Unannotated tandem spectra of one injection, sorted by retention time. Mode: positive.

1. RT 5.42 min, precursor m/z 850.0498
175.9864,15;286.1824,21;319.9335,19;339.9363,15
655.9584,23;675.9360,15;807.9929,100;808.8831,23
808.9946,22;850.0446,43

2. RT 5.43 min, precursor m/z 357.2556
221.1956,12;264.0035,13;273.1519,18;283.1792,11
299.7006,15;311.0458,17;312.2206,15;323.0860,18
327.2410,11;357.2511,100

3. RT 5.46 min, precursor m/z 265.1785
84.0806,12;122.0746,13;211.0291,15;246.0757,10
256.1538,14;265.1794,100

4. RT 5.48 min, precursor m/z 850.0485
248.9122,15;327.2199,13;359.9375,11;388.9596,12
675.9551,13;675.9984,26;741.3360,13;808.0043,100
809.0044,14;850.0423,70

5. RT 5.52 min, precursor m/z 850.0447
120.0756,8;122.0104,9;172.9830,8;187.1378,9
360.9435,10;437.1891,12;675.9723,19;807.8165,10
807.9971,100;809.0055,19

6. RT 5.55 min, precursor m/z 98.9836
98.9132,14;98.9848,100

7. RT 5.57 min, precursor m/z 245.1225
171.1117,100;210.1478,80;217.1107,82

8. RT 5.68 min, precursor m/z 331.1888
149.0546,3;166.0653,7;167.9480,4;233.1110,3
245.1510,3;276.1607,18;290.1245,6;292.9086,5
315.0970,4;331.1873,100

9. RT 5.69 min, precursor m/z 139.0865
97.0768,6;109.0755,18;121.0581,11;121.0821,16
139.0886,100

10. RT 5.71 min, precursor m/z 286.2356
132.0656,64;132.1053,83;157.0925,86;194.1194,100
195.1256,46;199.2043,89;241.1295,51;267.1583,70
269.2195,74;284.2935,100

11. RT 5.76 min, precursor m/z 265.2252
95.0887,14;97.0968,12;211.1113,8;213.9767,9
219.1829,8;225.1019,9;247.1866,12;247.2218,35
250.2031,8;265.2278,100

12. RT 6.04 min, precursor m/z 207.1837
151.1248,15;152.1238,9;192.1589,3;207.1854,100

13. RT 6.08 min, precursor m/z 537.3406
211.1447,5;228.1391,5;265.1832,5;271.0996,6
271.1626,6;303.1415,10;364.2064,6;447.0938,9
465.2273,5;537.3420,100

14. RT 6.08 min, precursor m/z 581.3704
106.0593,66;173.1297,100;257.1677,58;304.1126,64
314.2104,64;342.2091,70;456.2885,63;502.2220,67
547.0400,63;578.4204,69

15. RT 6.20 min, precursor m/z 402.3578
191.0643,20;283.2649,100;284.2592,62;313.2663,12
314.2491,14;319.2128,13;339.2168,15;384.2369,19
384.3069,20;389.6529,34

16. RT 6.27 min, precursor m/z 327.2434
180.0985,87;185.1652,66;221.1161,61;227.0937,39
270.1747,40;271.1008,47;271.1783,100;275.1584,68
285.1035,43;285.8521,53

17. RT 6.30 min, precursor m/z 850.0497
173.9980,13;299.9237,15;302.0901,12;307.0852,12
359.9397,14;451.9452,12;468.7674,14;808.0038,100
809.0054,45;850.0413,64

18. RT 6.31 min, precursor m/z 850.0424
228.9626,15;251.1311,16;255.9803,15;318.1805,19
319.9367,15;433.3526,14;440.2775,16;675.9732,29
807.8071,26;808.0123,100

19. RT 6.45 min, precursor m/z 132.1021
86.0959,85;121.9691,19;132.1000,100

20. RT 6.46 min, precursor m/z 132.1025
86.0984,3;132.1031,100

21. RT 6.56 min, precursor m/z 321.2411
120.0820,10;219.1828,9;223.1062,13;247.1671,8
299.0975,8;319.2205,4;319.2718,17;321.2427,100

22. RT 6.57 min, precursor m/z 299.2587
140.1554,82;175.1304,72;177.1678,78;187.0338,69
193.1601,83;221.1914,69;253.2514,81;257.2201,78
263.1696,78;281.2521,100

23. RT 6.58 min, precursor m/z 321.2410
151.0967,18;171.1253,13;173.1123,11;247.1300,21
247.1794,18;319.2565,15;321.2439,100

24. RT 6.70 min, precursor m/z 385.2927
106.0359,11;142.9458,14;195.1209,22;306.0779,12
325.1591,11;340.2753,8;362.8571,8;368.3097,9
385.2957,100

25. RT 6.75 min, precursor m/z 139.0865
114.0852,13;121.0712,25;139.0884,100

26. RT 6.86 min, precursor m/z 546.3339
104.0548,11;263.0156,8;263.0448,55;319.1115,36
320.1112,11;375.1689,87;376.1744,29;431.2361,43
487.2970,100;488.2990,29

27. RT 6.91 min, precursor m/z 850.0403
217.8641,20;238.9570,23;245.9439,16;299.9560,20
314.2411,17;343.9437,21;675.9816,32;808.0113,100
809.0016,35;850.0477,37

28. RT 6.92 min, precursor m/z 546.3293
104.0535,51;228.1355,21;263.0464,31;291.0862,42
319.1138,26;375.1669,73;431.2380,46;432.2379,27
487.2947,100;488.2991,37

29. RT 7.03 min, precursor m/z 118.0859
118.0855,100

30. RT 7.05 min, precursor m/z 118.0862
92.9470,9;118.0876,100

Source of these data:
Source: Staphylococcus pasteuri
Acquired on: maXis
Preparation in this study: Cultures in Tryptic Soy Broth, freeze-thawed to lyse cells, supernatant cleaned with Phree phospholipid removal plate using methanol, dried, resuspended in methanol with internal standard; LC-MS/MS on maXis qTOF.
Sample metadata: material: bacterial culture supernatant extract; extract: methanol; medium: Tryptic Soy Broth; setting: healthy human skin isolate
Dataset: Staphylococcus healthy skin isolates
MassIVE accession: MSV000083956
